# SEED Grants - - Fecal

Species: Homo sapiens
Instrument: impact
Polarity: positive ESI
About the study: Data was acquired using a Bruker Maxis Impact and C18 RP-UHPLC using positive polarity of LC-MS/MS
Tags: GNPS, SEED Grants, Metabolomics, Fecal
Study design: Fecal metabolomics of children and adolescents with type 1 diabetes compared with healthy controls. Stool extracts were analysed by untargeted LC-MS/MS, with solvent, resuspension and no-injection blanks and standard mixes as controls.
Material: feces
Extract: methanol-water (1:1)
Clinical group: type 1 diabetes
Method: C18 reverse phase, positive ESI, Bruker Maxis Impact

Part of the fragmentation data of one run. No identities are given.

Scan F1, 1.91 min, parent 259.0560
(98.9768 | 9)
(181.0179 | 22)
(198.9341 | 10)
(198.9973 | 16)
(199.0308 | 23)
(212.9182 | 9)
(215.0193 | 9)
(216.9421 | 12)
(217.0400 | 43)
(234.9528 | 100)
(235.0500 | 24)
(235.9497 | 18)
(248.9411 | 12)
(252.9600 | 30)

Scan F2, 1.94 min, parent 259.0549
(197.0134 | 8)
(198.9305 | 13)
(198.9954 | 8)
(199.0289 | 30)
(215.0220 | 11)
(216.9412 | 17)
(217.0387 | 48)
(230.9332 | 9)
(234.9513 | 100)
(235.0501 | 25)
(235.9530 | 15)
(236.9519 | 11)
(248.9412 | 29)
(252.9591 | 39)

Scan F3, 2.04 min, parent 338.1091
(197.0133 | 34)
(198.9970 | 24)
(215.0260 | 56)
(217.0049 | 25)
(233.9706 | 49)
(240.9484 | 31)
(258.9319 | 21)
(258.9656 | 99)
(276.9191 | 22)
(294.9194 | 100)
(295.9221 | 25)
(308.9140 | 22)
(312.9304 | 55)
(338.1093 | 96)

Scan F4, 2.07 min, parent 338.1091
(105.0317 | 12)
(179.0033 | 20)
(197.0135 | 23)
(215.0238 | 16)
(258.8973 | 15)
(258.9633 | 57)
(259.9634 | 14)
(275.0462 | 13)
(276.9124 | 21)
(276.9732 | 17)
(294.9205 | 43)
(296.9132 | 20)
(312.9310 | 40)
(338.1107 | 100)

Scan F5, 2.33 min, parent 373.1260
(105.0338 | 23)
(149.0601 | 100)
(150.0632 | 7)
(151.0391 | 6)
(181.0519 | 10)
(197.0516 | 5)
(215.0244 | 6)
(219.0561 | 10)
(247.9342 | 6)
(261.0630 | 6)
(354.8867 | 23)
(356.8855 | 6)

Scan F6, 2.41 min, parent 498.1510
(153.0558 | 19)
(154.0614 | 5)
(170.0584 | 8)
(185.0822 | 100)
(186.0869 | 8)
(209.0822 | 7)
(219.0188 | 5)
(251.1258 | 10)
(259.0672 | 6)
(268.0733 | 8)
(281.1364 | 5)
(283.1541 | 5)
(317.0851 | 8)
(403.0911 | 8)

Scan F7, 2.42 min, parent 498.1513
(115.0404 | 6)
(153.0561 | 19)
(154.0620 | 5)
(170.0578 | 5)
(185.0820 | 100)
(186.0850 | 9)
(209.0810 | 6)
(227.0930 | 8)
(251.1270 | 11)
(259.0672 | 9)
(268.0726 | 9)
(283.1533 | 6)
(317.0855 | 14)
(403.0904 | 7)

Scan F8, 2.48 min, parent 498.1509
(153.0557 | 18)
(154.0618 | 8)
(170.0579 | 7)
(185.0816 | 100)
(186.0845 | 9)
(209.0812 | 6)
(219.0185 | 6)
(227.0925 | 6)
(251.1257 | 7)
(259.0659 | 11)
(268.0724 | 12)
(313.0612 | 5)
(317.0850 | 8)
(403.0917 | 11)

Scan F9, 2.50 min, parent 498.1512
(153.0558 | 19)
(154.0626 | 6)
(170.0580 | 7)
(185.0819 | 100)
(186.0858 | 11)
(209.0806 | 7)
(219.0180 | 6)
(227.0929 | 6)
(251.1267 | 6)
(259.0668 | 8)
(268.0722 | 9)
(313.0612 | 6)
(317.0861 | 8)
(403.0936 | 9)

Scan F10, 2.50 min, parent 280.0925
(92.0497 | 35)
(98.9754 | 10)
(108.0446 | 68)
(124.0874 | 100)
(125.0899 | 9)
(153.0551 | 16)
(154.0631 | 10)
(156.0122 | 49)
(169.0501 | 10)
(170.0582 | 8)
(185.0815 | 18)
(186.0345 | 16)
(204.0450 | 64)
(213.1140 | 20)

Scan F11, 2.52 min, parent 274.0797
(81.0708 | 6)
(95.0860 | 5)
(98.9762 | 6)
(115.0397 | 6)
(123.1175 | 15)
(152.0324 | 7)
(153.0562 | 10)
(159.0384 | 5)
(185.0803 | 6)
(198.9328 | 11)
(216.9416 | 13)
(234.9531 | 100)
(252.9628 | 30)
(272.1855 | 5)

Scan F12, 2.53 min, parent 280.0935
(92.0497 | 38)
(98.9752 | 6)
(108.0445 | 66)
(122.0715 | 8)
(124.0872 | 100)
(125.0900 | 8)
(153.0569 | 7)
(156.0125 | 49)
(157.0151 | 6)
(185.0813 | 7)
(186.0342 | 14)
(204.0449 | 59)
(205.0472 | 6)
(213.1146 | 19)

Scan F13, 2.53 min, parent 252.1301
(102.0926 | 14)
(116.1074 | 17)
(137.0633 | 7)
(147.0384 | 7)
(163.0338 | 7)
(169.0195 | 7)
(174.9863 | 7)
(180.0422 | 7)
(216.9405 | 24)
(234.9518 | 100)
(235.9526 | 11)
(237.0469 | 8)
(241.0383 | 11)
(252.1297 | 34)

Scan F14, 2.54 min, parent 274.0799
(81.0709 | 4)
(98.9763 | 8)
(115.0396 | 7)
(123.1176 | 11)
(152.0349 | 6)
(159.0395 | 5)
(184.0462 | 5)
(193.0562 | 4)
(198.9330 | 11)
(216.9414 | 12)
(234.9526 | 100)
(235.9555 | 4)
(252.9642 | 31)
(272.1852 | 6)

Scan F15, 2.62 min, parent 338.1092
(183.0792 | 29)
(198.9996 | 25)
(201.0447 | 25)
(215.0238 | 35)
(217.0763 | 44)
(225.0438 | 30)
(243.0566 | 33)
(258.9626 | 84)
(261.0672 | 46)
(294.9189 | 59)
(312.9359 | 44)
(313.0931 | 25)
(336.1876 | 31)
(338.1070 | 100)

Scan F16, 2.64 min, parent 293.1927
(81.0701 | 18)
(84.0807 | 11)
(101.0238 | 7)
(102.0918 | 77)
(103.0951 | 7)
(123.1173 | 50)
(145.0500 | 69)
(193.1424 | 8)
(197.0144 | 9)
(202.1080 | 100)
(203.1112 | 9)
(215.0222 | 15)
(228.1226 | 7)
(258.9637 | 11)

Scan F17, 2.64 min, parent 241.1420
(105.0351 | 10)
(111.0314 | 11)
(126.0552 | 100)
(127.0608 | 12)
(135.0823 | 7)
(149.0604 | 6)
(181.0548 | 8)
(189.0425 | 7)
(197.0522 | 6)
(199.0657 | 21)
(215.0628 | 6)
(217.0762 | 27)
(225.0457 | 11)
(241.1416 | 33)

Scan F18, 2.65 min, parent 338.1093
(105.0349 | 29)
(197.0119 | 31)
(198.9924 | 25)
(199.0641 | 33)
(215.0242 | 29)
(217.0770 | 46)
(243.0515 | 31)
(258.9630 | 62)
(261.0663 | 59)
(276.9764 | 27)
(277.1049 | 36)
(294.9201 | 99)
(312.9305 | 53)
(338.1089 | 100)

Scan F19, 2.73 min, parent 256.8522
(81.0691 | 13)
(84.0817 | 16)
(95.0854 | 13)
(98.9741 | 14)
(102.0914 | 100)
(123.1171 | 52)
(143.0263 | 15)
(145.0516 | 28)
(152.0318 | 71)
(159.0390 | 28)
(172.0474 | 12)
(202.1081 | 45)
(234.9530 | 43)
(252.9600 | 20)

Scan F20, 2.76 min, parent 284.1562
(95.0517 | 4)
(98.9767 | 3)
(105.0705 | 4)
(131.0859 | 3)
(153.0547 | 3)
(217.0739 | 3)
(227.0579 | 3)
(233.0702 | 6)
(234.9512 | 5)
(247.1302 | 7)
(265.1422 | 100)
(266.1440 | 15)
(282.1407 | 10)
(284.1554 | 34)

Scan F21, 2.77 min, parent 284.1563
(107.0504 | 5)
(159.0400 | 6)
(165.0893 | 4)
(167.0711 | 10)
(179.0038 | 3)
(197.0488 | 4)
(215.0234 | 4)
(217.0745 | 4)
(244.9365 | 4)
(247.1289 | 7)
(265.1418 | 100)
(266.1458 | 18)
(282.1402 | 9)
(284.1554 | 41)

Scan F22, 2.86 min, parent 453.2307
(149.0565 | 1)
(181.0519 | 2)
(225.1063 | 1)
(233.0777 | 1)
(251.1225 | 1)
(271.0893 | 1)
(283.1498 | 1)
(389.2154 | 1)
(391.1938 | 4)
(435.2207 | 64)
(436.2239 | 16)
(437.2271 | 3)
(451.2161 | 30)
(453.2321 | 100)

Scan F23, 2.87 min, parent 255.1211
(79.0548 | 8)
(98.9858 | 17)
(99.0469 | 8)
(102.0926 | 9)
(131.0833 | 10)
(189.0426 | 9)
(195.0489 | 16)
(216.9432 | 21)
(231.0546 | 13)
(234.9506 | 100)
(236.9488 | 12)
(252.9616 | 39)
(253.1395 | 10)
(255.1213 | 16)

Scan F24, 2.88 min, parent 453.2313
(149.0605 | 2)
(181.0512 | 4)
(217.0804 | 2)
(231.0590 | 2)
(239.1294 | 3)
(283.1515 | 2)
(349.1783 | 2)
(389.2190 | 3)
(391.1924 | 5)
(435.2201 | 79)
(436.2234 | 19)
(437.2303 | 4)
(451.2144 | 52)
(453.2314 | 100)

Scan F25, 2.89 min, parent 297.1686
(102.0926 | 4)
(149.0603 | 4)
(179.1171 | 4)
(181.0499 | 26)
(197.0111 | 9)
(215.0243 | 14)
(219.0182 | 5)
(233.9680 | 8)
(241.0382 | 5)
(257.0715 | 4)
(258.9633 | 10)
(279.1686 | 11)
(295.1534 | 9)
(297.1689 | 100)

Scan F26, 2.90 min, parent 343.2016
(99.0445 | 11)
(105.0333 | 39)
(106.0374 | 8)
(123.1179 | 18)
(145.0504 | 52)
(163.0764 | 33)
(181.0509 | 24)
(202.1081 | 100)
(203.1139 | 11)
(243.1496 | 9)
(281.1116 | 6)
(324.2180 | 6)
(341.1511 | 9)
(341.1950 | 20)

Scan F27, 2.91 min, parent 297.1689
(81.0717 | 5)
(102.0922 | 11)
(145.0481 | 6)
(179.0017 | 11)
(181.0509 | 14)
(197.0107 | 13)
(202.1069 | 8)
(215.0240 | 22)
(216.1237 | 6)
(258.9652 | 13)
(279.1639 | 10)
(295.1170 | 6)
(295.1553 | 10)
(297.1685 | 100)

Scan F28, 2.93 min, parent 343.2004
(105.0338 | 94)
(145.0500 | 32)
(163.0761 | 100)
(164.0777 | 20)
(181.0502 | 28)
(202.1089 | 43)
(203.1061 | 11)
(231.0554 | 20)
(247.0829 | 10)
(249.0658 | 15)
(257.0724 | 12)
(281.1059 | 12)
(299.1172 | 14)
(341.1937 | 70)

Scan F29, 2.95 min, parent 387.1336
(171.0347 | 2)
(175.0286 | 2)
(189.0437 | 2)
(193.0385 | 4)
(195.0340 | 8)
(213.0444 | 37)
(214.0484 | 2)
(231.0549 | 100)
(232.0576 | 9)
(249.0657 | 84)
(250.0688 | 7)
(267.0738 | 2)
(385.2231 | 3)
(387.1338 | 4)

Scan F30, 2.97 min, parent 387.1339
(171.0328 | 2)
(175.0287 | 2)
(193.0398 | 3)
(195.0338 | 9)
(213.0444 | 41)
(214.0475 | 3)
(231.0550 | 100)
(232.0581 | 7)
(249.0655 | 81)
(250.0682 | 7)
(251.0680 | 2)
(267.0757 | 2)
(385.2193 | 3)
(387.1329 | 5)

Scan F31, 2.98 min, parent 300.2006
(81.0694 | 6)
(99.0449 | 6)
(102.0917 | 34)
(123.1179 | 21)
(145.0507 | 19)
(159.0661 | 9)
(193.0390 | 9)
(195.0339 | 16)
(202.1087 | 36)
(213.0444 | 50)
(216.1237 | 13)
(231.0551 | 100)
(232.0584 | 6)
(249.0658 | 69)

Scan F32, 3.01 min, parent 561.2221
(213.0449 | 17)
(231.0547 | 58)
(232.0578 | 5)
(249.0657 | 100)
(250.0678 | 10)
(277.1068 | 5)
(305.0957 | 4)
(321.1323 | 6)
(323.1473 | 5)
(337.1055 | 17)
(387.1339 | 97)
(388.1365 | 16)
(389.1484 | 6)
(405.1436 | 6)

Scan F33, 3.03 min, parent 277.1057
(99.0438 | 14)
(105.0345 | 11)
(123.1158 | 11)
(145.0509 | 26)
(198.9306 | 11)
(202.1080 | 33)
(216.1297 | 11)
(216.9421 | 20)
(217.0765 | 16)
(234.9527 | 100)
(235.9529 | 16)
(236.9514 | 10)
(252.9618 | 35)
(277.1052 | 27)

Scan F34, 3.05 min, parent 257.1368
(105.0330 | 11)
(133.1024 | 9)
(181.0532 | 18)
(185.0498 | 13)
(199.0642 | 36)
(215.0249 | 13)
(215.0597 | 24)
(216.9420 | 10)
(217.0760 | 100)
(233.0713 | 23)
(234.9511 | 31)
(235.0867 | 38)
(252.9597 | 14)
(257.1361 | 17)

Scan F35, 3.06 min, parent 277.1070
(79.0550 | 9)
(107.0488 | 7)
(124.0853 | 11)
(135.0807 | 7)
(145.0501 | 9)
(198.9298 | 12)
(199.0635 | 7)
(216.9410 | 14)
(217.0755 | 17)
(234.9524 | 100)
(235.0873 | 16)
(235.9490 | 8)
(252.9630 | 26)
(277.1053 | 21)

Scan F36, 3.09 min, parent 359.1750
(98.9763 | 15)
(105.0334 | 13)
(151.0766 | 12)
(167.0715 | 17)
(177.0077 | 13)
(181.0512 | 17)
(189.0911 | 13)
(199.0654 | 31)
(215.0594 | 30)
(217.0756 | 92)
(233.0702 | 48)
(235.0865 | 100)
(249.1143 | 14)
(357.1891 | 12)

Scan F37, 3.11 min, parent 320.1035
(98.9745 | 49)
(110.9768 | 16)
(116.9854 | 24)
(137.0582 | 19)
(159.0000 | 18)
(159.0791 | 21)
(167.0715 | 55)
(177.0081 | 22)
(181.0497 | 100)
(187.0749 | 22)
(219.0161 | 16)
(249.1154 | 19)
(291.0440 | 24)
(305.1375 | 24)

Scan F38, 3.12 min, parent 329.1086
(98.9754 | 100)
(116.9862 | 44)
(149.0610 | 39)
(158.9981 | 31)
(159.0817 | 32)
(167.0715 | 68)
(177.0074 | 32)
(181.0512 | 95)
(187.0761 | 42)
(211.0748 | 24)
(247.0861 | 24)
(249.1148 | 37)
(267.1589 | 29)
(327.1786 | 24)

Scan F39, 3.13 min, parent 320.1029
(98.9762 | 63)
(116.9871 | 22)
(125.0953 | 17)
(151.0769 | 16)
(153.0540 | 14)
(167.0684 | 38)
(181.0495 | 100)
(182.0540 | 14)
(221.0789 | 17)
(233.0646 | 19)
(235.0860 | 14)
(249.1140 | 19)
(291.0418 | 27)
(305.1364 | 21)

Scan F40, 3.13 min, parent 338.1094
(98.9750 | 35)
(116.9862 | 25)
(167.0716 | 49)
(181.0503 | 100)
(202.1078 | 28)
(229.0817 | 26)
(232.0703 | 56)
(233.0702 | 38)
(249.1154 | 38)
(291.0418 | 26)
(294.9207 | 40)
(323.1808 | 28)
(336.1529 | 35)
(338.1111 | 99)

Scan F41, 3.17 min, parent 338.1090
(125.0990 | 23)
(149.0575 | 26)
(151.0455 | 23)
(215.0245 | 31)
(232.0710 | 46)
(234.0882 | 54)
(237.0468 | 27)
(241.0051 | 24)
(258.9646 | 39)
(259.0158 | 28)
(294.9211 | 39)
(336.1496 | 27)
(336.1848 | 27)
(338.1085 | 100)

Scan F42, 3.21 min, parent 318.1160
(98.9752 | 51)
(149.0603 | 51)
(150.0634 | 28)
(158.9981 | 25)
(177.0091 | 26)
(225.0801 | 100)
(229.0749 | 33)
(243.0920 | 99)
(247.0883 | 48)
(249.1132 | 25)
(265.1107 | 32)
(267.0921 | 60)
(283.1195 | 26)
(285.1023 | 78)

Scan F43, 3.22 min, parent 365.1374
(167.0707 | 37)
(229.0754 | 6)
(247.0829 | 8)
(249.1177 | 8)
(251.0890 | 8)
(257.0690 | 6)
(275.0884 | 7)
(293.0969 | 7)
(309.1702 | 6)
(349.1639 | 18)
(349.2010 | 10)
(363.1376 | 7)
(363.1776 | 10)
(365.1398 | 100)

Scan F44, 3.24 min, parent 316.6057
(98.9752 | 32)
(105.0340 | 38)
(110.9762 | 15)
(116.9867 | 19)
(128.9869 | 13)
(149.0600 | 100)
(150.0636 | 13)
(159.0813 | 22)
(167.0704 | 31)
(187.0750 | 22)
(243.0908 | 13)
(247.0866 | 18)
(249.1126 | 35)
(285.0998 | 13)

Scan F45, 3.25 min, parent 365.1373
(167.0703 | 29)
(181.0503 | 19)
(225.0767 | 8)
(247.0847 | 8)
(249.1133 | 13)
(251.0937 | 10)
(275.0809 | 7)
(293.0950 | 8)
(307.1521 | 7)
(349.1624 | 21)
(349.2022 | 8)
(363.1438 | 18)
(363.1808 | 21)
(365.1425 | 100)

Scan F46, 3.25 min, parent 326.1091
(98.9754 | 42)
(145.0513 | 43)
(159.0812 | 49)
(167.0714 | 99)
(170.0588 | 58)
(181.0506 | 44)
(187.0758 | 79)
(189.0903 | 32)
(202.1108 | 49)
(214.0158 | 36)
(231.0977 | 37)
(232.0256 | 45)
(249.1145 | 100)
(324.1485 | 51)

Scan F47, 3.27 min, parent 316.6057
(98.9756 | 34)
(105.0342 | 35)
(110.9753 | 16)
(116.9857 | 13)
(149.0607 | 100)
(150.0644 | 14)
(159.0811 | 21)
(167.0709 | 38)
(181.0498 | 11)
(187.0764 | 19)
(204.0788 | 10)
(219.1047 | 12)
(232.0259 | 10)
(249.1127 | 33)

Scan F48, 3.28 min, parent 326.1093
(123.0431 | 33)
(128.9881 | 31)
(159.0800 | 47)
(167.0709 | 80)
(181.0497 | 100)
(214.0177 | 29)
(219.0996 | 29)
(241.0766 | 33)
(249.1109 | 62)
(251.0777 | 36)
(259.0843 | 43)
(267.1581 | 32)
(277.0974 | 43)
(324.1526 | 53)

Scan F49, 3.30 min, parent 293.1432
(161.0646 | 18)
(163.0291 | 21)
(181.0430 | 26)
(183.0800 | 18)
(189.0425 | 18)
(207.0545 | 45)
(211.0769 | 21)
(215.0227 | 21)
(233.0698 | 23)
(251.0805 | 52)
(271.1329 | 20)
(277.0968 | 23)
(291.1212 | 38)
(293.1409 | 100)

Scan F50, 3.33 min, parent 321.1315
(98.9759 | 8)
(105.0339 | 7)
(123.0811 | 10)
(137.0604 | 6)
(167.0710 | 8)
(181.0515 | 13)
(215.0200 | 11)
(219.0999 | 7)
(263.1263 | 7)
(301.1299 | 8)
(305.1385 | 18)
(319.1153 | 13)
(319.1531 | 16)
(321.1306 | 100)

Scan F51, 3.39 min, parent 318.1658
(105.0349 | 19)
(106.0381 | 10)
(149.0601 | 45)
(150.0644 | 29)
(153.0543 | 11)
(181.0500 | 100)
(182.0539 | 15)
(219.0187 | 16)
(227.0623 | 15)
(237.0300 | 27)
(245.0696 | 31)
(252.1965 | 19)
(263.0829 | 19)
(270.2079 | 23)

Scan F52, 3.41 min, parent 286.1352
(125.0584 | 20)
(135.0238 | 23)
(137.0592 | 26)
(209.1192 | 23)
(213.0690 | 23)
(213.1072 | 17)
(229.0943 | 20)
(231.0830 | 42)
(245.0699 | 30)
(249.0923 | 25)
(257.0973 | 100)
(258.1028 | 22)
(263.0819 | 17)
(286.1360 | 39)

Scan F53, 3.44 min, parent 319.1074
(98.9758 | 32)
(116.9860 | 18)
(167.0340 | 38)
(167.0715 | 100)
(168.0746 | 18)
(181.0500 | 24)
(190.0408 | 25)
(227.0221 | 17)
(229.0754 | 22)
(231.0803 | 20)
(240.0832 | 66)
(245.0345 | 29)
(245.0709 | 21)
(247.0841 | 28)

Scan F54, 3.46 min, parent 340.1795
(99.0440 | 20)
(105.0346 | 75)
(161.0950 | 22)
(163.0752 | 100)
(167.0719 | 55)
(181.0488 | 92)
(233.0718 | 23)
(239.0623 | 36)
(240.0841 | 24)
(251.0815 | 27)
(337.6732 | 67)
(338.1108 | 45)
(338.1688 | 63)
(340.1820 | 66)

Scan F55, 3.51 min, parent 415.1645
(171.0334 | 3)
(189.0441 | 5)
(207.0553 | 1)
(209.0493 | 8)
(227.0598 | 37)
(228.0629 | 4)
(245.0703 | 100)
(246.0742 | 11)
(247.0727 | 2)
(263.0810 | 98)
(264.0850 | 11)
(265.0841 | 2)
(281.0910 | 6)
(415.1644 | 7)

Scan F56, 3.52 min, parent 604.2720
(227.0602 | 9)
(245.0705 | 30)
(246.0742 | 3)
(263.0810 | 55)
(264.0846 | 5)
(265.0836 | 1)
(281.0913 | 3)
(415.1648 | 100)
(416.1682 | 19)
(417.1693 | 4)
(419.1580 | 1)
(433.1749 | 4)

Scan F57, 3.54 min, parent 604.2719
(227.0599 | 10)
(245.0706 | 39)
(246.0726 | 4)
(263.0806 | 89)
(264.0842 | 9)
(281.0912 | 5)
(307.1523 | 18)
(309.1674 | 3)
(337.1074 | 3)
(365.1380 | 3)
(415.1643 | 100)
(416.1665 | 18)
(417.1685 | 4)
(433.1750 | 6)

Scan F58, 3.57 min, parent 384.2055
(89.0593 | 9)
(98.9762 | 7)
(107.0486 | 23)
(133.0860 | 9)
(158.9978 | 7)
(207.0551 | 7)
(249.1032 | 7)
(251.0823 | 7)
(277.0952 | 7)
(365.1955 | 6)
(381.1940 | 10)
(381.6971 | 15)
(382.1934 | 11)
(384.2053 | 100)

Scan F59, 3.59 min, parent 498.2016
(107.0494 | 100)
(133.0650 | 18)
(147.0811 | 11)
(158.9982 | 17)
(177.0082 | 18)
(185.0476 | 21)
(187.1122 | 18)
(259.0928 | 10)
(268.0973 | 62)
(281.1534 | 11)
(291.0916 | 16)
(309.1006 | 10)
(355.1209 | 14)
(498.2022 | 8)

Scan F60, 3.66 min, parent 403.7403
(105.0340 | 100)
(133.0891 | 51)
(149.0607 | 58)
(163.0288 | 53)
(163.0765 | 64)
(181.0485 | 41)
(197.0131 | 45)
(215.0237 | 69)
(233.0765 | 75)
(240.1148 | 44)
(251.0801 | 52)
(267.0564 | 46)
(277.0966 | 68)
(285.0630 | 54)

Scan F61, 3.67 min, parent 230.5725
(77.0384 | 10)
(95.0491 | 11)
(105.0341 | 84)
(106.0374 | 8)
(117.0015 | 5)
(149.0603 | 28)
(160.9916 | 23)
(163.0282 | 8)
(179.0023 | 45)
(181.0387 | 5)
(197.0128 | 79)
(198.0167 | 7)
(215.0234 | 100)
(216.0261 | 8)

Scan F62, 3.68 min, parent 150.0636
(77.0389 | 24)
(78.0425 | 1)
(95.0491 | 26)
(96.0528 | 2)
(105.0348 | 100)
(106.0373 | 7)
(150.0630 | 2)

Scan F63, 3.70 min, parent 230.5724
(77.0388 | 9)
(95.0492 | 12)
(105.0340 | 85)
(106.0379 | 8)
(149.0598 | 25)
(160.9917 | 22)
(163.0284 | 9)
(179.0022 | 41)
(180.0050 | 5)
(181.0395 | 5)
(197.0131 | 74)
(198.0162 | 7)
(215.0235 | 100)
(216.0267 | 9)

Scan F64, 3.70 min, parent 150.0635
(77.0388 | 25)
(78.0426 | 1)
(95.0492 | 26)
(96.0534 | 2)
(105.0353 | 100)
(106.0378 | 8)
(150.0641 | 2)

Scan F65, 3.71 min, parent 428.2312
(105.0331 | 20)
(133.0856 | 8)
(149.0600 | 8)
(215.0238 | 10)
(217.0832 | 8)
(232.0705 | 37)
(233.0785 | 24)
(251.0786 | 8)
(267.0547 | 7)
(285.0632 | 12)
(425.2214 | 33)
(425.7227 | 21)
(426.2234 | 9)
(428.2318 | 100)

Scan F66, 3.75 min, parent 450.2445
(89.0597 | 7)
(133.0866 | 4)
(144.0772 | 2)
(177.1125 | 4)
(218.1005 | 2)
(233.0758 | 3)
(247.0876 | 2)
(251.0840 | 5)
(277.0983 | 3)
(301.0968 | 5)
(447.2356 | 22)
(447.7381 | 14)
(448.2381 | 5)
(450.2449 | 100)

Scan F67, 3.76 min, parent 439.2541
(89.0604 | 9)
(133.0857 | 10)
(177.1109 | 5)
(181.0497 | 6)
(229.0757 | 10)
(231.0998 | 6)
(233.0791 | 27)
(247.0848 | 17)
(285.1172 | 8)
(301.0950 | 13)
(319.1093 | 5)
(436.2074 | 4)
(436.2416 | 8)
(437.2502 | 100)

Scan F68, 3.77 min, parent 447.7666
(89.0606 | 44)
(133.0852 | 86)
(144.0788 | 39)
(177.1131 | 61)
(229.0749 | 33)
(233.0728 | 45)
(245.0724 | 36)
(247.0860 | 65)
(251.0815 | 40)
(259.1172 | 51)
(275.0838 | 32)
(277.0966 | 42)
(301.0950 | 35)
(445.2383 | 100)

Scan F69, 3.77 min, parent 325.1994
(107.0863 | 6)
(229.0766 | 7)
(239.0970 | 7)
(247.0851 | 8)
(257.1075 | 15)
(273.1012 | 10)
(275.1159 | 11)
(283.0860 | 16)
(301.0973 | 33)
(302.0970 | 8)
(319.1062 | 8)
(323.1470 | 37)
(323.1824 | 47)
(325.1997 | 100)

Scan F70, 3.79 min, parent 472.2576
(89.0597 | 5)
(133.0862 | 6)
(144.0769 | 2)
(177.1134 | 4)
(218.0989 | 2)
(233.0768 | 5)
(261.1093 | 4)
(265.1418 | 3)
(277.0953 | 3)
(301.0972 | 2)
(469.2499 | 20)
(469.7516 | 12)
(470.2535 | 6)
(472.2580 | 100)

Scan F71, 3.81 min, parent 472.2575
(89.0599 | 6)
(133.0858 | 5)
(177.1146 | 4)
(233.0772 | 6)
(251.0805 | 2)
(261.1082 | 6)
(262.1209 | 2)
(265.1403 | 6)
(275.0844 | 2)
(277.0992 | 2)
(469.2510 | 19)
(469.7485 | 9)
(470.2460 | 5)
(472.2576 | 100)

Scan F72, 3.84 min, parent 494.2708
(89.0599 | 4)
(133.0864 | 5)
(144.0779 | 2)
(166.0907 | 1)
(177.1125 | 3)
(233.0740 | 2)
(251.0808 | 1)
(265.1400 | 1)
(267.1583 | 1)
(469.2492 | 1)
(491.2628 | 12)
(491.7617 | 8)
(492.2635 | 4)
(494.2710 | 100)

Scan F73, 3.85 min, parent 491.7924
(89.0606 | 74)
(133.0853 | 100)
(144.0773 | 45)
(166.0916 | 34)
(177.1124 | 55)
(233.0791 | 31)
(263.1256 | 25)
(267.1554 | 59)
(303.1425 | 68)
(311.0808 | 27)
(385.0505 | 23)
(489.2181 | 30)
(489.2632 | 74)
(490.2685 | 39)

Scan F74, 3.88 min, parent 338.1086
(161.0569 | 6)
(178.9999 | 5)
(181.0537 | 6)
(197.0133 | 11)
(215.0242 | 11)
(258.9614 | 9)
(279.1569 | 5)
(285.0643 | 5)
(294.9191 | 7)
(311.0829 | 8)
(312.9270 | 6)
(335.1834 | 35)
(336.1871 | 100)
(338.1087 | 17)

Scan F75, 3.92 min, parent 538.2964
(89.0595 | 3)
(133.0860 | 4)
(144.0780 | 3)
(166.0910 | 2)
(177.1120 | 4)
(181.0491 | 1)
(221.1391 | 1)
(277.1000 | 2)
(477.2467 | 4)
(513.2720 | 1)
(535.2880 | 12)
(535.7896 | 6)
(536.2927 | 3)
(538.2967 | 100)

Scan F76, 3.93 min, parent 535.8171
(89.0597 | 56)
(133.0860 | 100)
(144.0779 | 46)
(166.0913 | 28)
(177.1119 | 50)
(181.0494 | 28)
(277.0989 | 17)
(307.1508 | 14)
(323.1454 | 16)
(337.1054 | 24)
(347.1665 | 40)
(477.2425 | 17)
(533.2908 | 85)
(534.2962 | 23)

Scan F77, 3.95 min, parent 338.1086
(181.0484 | 22)
(215.0252 | 21)
(255.0890 | 22)
(259.0833 | 49)
(267.0497 | 21)
(277.0955 | 39)
(299.0817 | 36)
(305.0632 | 39)
(317.0871 | 40)
(319.1898 | 30)
(323.0715 | 53)
(335.1796 | 68)
(336.1863 | 100)
(338.1078 | 69)

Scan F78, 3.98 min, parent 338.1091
(215.0246 | 39)
(241.0780 | 27)
(247.0873 | 41)
(258.9621 | 28)
(259.0834 | 46)
(265.0900 | 28)
(277.0958 | 62)
(299.0810 | 40)
(305.0601 | 29)
(317.0948 | 25)
(323.0707 | 37)
(335.1860 | 43)
(336.1857 | 100)
(338.1078 | 52)

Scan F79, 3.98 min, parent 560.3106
(89.0596 | 5)
(133.0874 | 7)
(144.0780 | 3)
(177.1134 | 4)
(233.0779 | 1)
(249.1465 | 2)
(277.0949 | 2)
(335.1802 | 1)
(337.1049 | 8)
(349.1942 | 2)
(557.3032 | 8)
(557.8027 | 5)
(558.3005 | 2)
(560.3095 | 100)

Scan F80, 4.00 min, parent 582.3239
(89.0598 | 3)
(133.0861 | 4)
(144.0775 | 3)
(166.0923 | 2)
(177.1124 | 3)
(188.1055 | 2)
(221.1396 | 1)
(265.1440 | 1)
(267.1578 | 4)
(337.1038 | 2)
(579.3138 | 10)
(579.8151 | 5)
(580.3184 | 4)
(582.3229 | 100)

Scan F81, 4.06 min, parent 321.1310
(98.9761 | 5)
(107.0508 | 8)
(121.0630 | 4)
(123.0430 | 12)
(135.0810 | 5)
(149.0596 | 5)
(197.0166 | 5)
(223.0134 | 4)
(233.0737 | 7)
(259.0915 | 13)
(305.1774 | 6)
(319.1109 | 7)
(319.1521 | 19)
(321.1307 | 100)

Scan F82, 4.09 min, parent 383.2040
(109.0667 | 19)
(123.0420 | 21)
(149.0591 | 9)
(167.0699 | 14)
(181.0532 | 11)
(233.0761 | 14)
(245.0687 | 11)
(265.1425 | 13)
(301.0896 | 13)
(365.1912 | 10)
(381.1396 | 11)
(381.1935 | 56)
(381.2221 | 100)
(383.2039 | 47)

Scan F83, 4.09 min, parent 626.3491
(133.0870 | 8)
(144.0769 | 3)
(151.0386 | 3)
(177.1129 | 5)
(337.1075 | 4)
(349.1965 | 4)
(478.9909 | 3)
(541.0083 | 7)
(622.0265 | 4)
(623.0314 | 78)
(623.3394 | 9)
(623.8406 | 3)
(624.0325 | 21)
(626.3486 | 100)

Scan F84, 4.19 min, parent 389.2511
(107.0856 | 1)
(189.1124 | 1)
(229.0756 | 1)
(235.0923 | 4)
(247.0864 | 2)
(265.0894 | 1)
(289.1090 | 1)
(333.1689 | 2)
(373.2021 | 1)
(375.2144 | 1)
(387.1812 | 3)
(387.2343 | 2)
(387.2705 | 2)
(389.2512 | 100)

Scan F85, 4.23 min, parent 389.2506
(149.0964 | 6)
(151.0745 | 4)
(181.0505 | 5)
(235.0927 | 7)
(247.0886 | 5)
(251.1272 | 16)
(277.0987 | 5)
(333.1682 | 6)
(371.1826 | 5)
(373.1621 | 4)
(373.1979 | 12)
(387.1794 | 10)
(387.2361 | 34)
(389.2511 | 100)

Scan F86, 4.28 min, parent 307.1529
(95.0855 | 11)
(105.0324 | 12)
(119.0861 | 11)
(123.0679 | 15)
(136.0757 | 11)
(147.1191 | 11)
(149.0576 | 12)
(203.1040 | 9)
(262.2151 | 16)
(263.1652 | 10)
(290.2129 | 100)
(291.2151 | 15)
(305.1434 | 21)
(305.1750 | 16)

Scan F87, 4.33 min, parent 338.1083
(125.0980 | 1)
(151.0381 | 2)
(167.0710 | 8)
(184.0927 | 2)
(215.0220 | 2)
(253.0737 | 2)
(255.0902 | 1)
(258.9631 | 3)
(273.1007 | 2)
(291.1093 | 4)
(312.9263 | 1)
(335.1825 | 37)
(336.1869 | 100)
(338.1066 | 6)

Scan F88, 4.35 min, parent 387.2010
(83.0862 | 74)
(107.0869 | 49)
(111.0814 | 63)
(123.0802 | 74)
(125.0961 | 100)
(131.0856 | 76)
(135.0809 | 60)
(147.0812 | 46)
(149.0964 | 45)
(163.0754 | 49)
(213.1120 | 48)
(291.1163 | 51)
(385.1571 | 52)
(385.2166 | 55)

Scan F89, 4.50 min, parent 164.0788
(77.0387 | 20)
(78.0429 | 2)
(79.0553 | 1)
(91.0528 | 1)
(95.0488 | 25)
(96.0519 | 3)
(102.9707 | 1)
(105.0030 | 1)
(105.0346 | 100)
(106.0384 | 9)
(123.0123 | 2)
(141.0250 | 2)

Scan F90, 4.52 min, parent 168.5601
(77.0382 | 14)
(84.9597 | 54)
(95.0483 | 20)
(102.9700 | 14)
(105.0364 | 100)
(106.0380 | 12)
(112.9903 | 8)
(115.0044 | 9)
(133.0162 | 17)
(149.0125 | 6)
(151.0269 | 8)
(163.0289 | 5)

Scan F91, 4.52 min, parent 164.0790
(77.0383 | 23)
(84.9607 | 4)
(95.0496 | 20)
(96.0513 | 4)
(105.0352 | 100)
(106.0375 | 12)
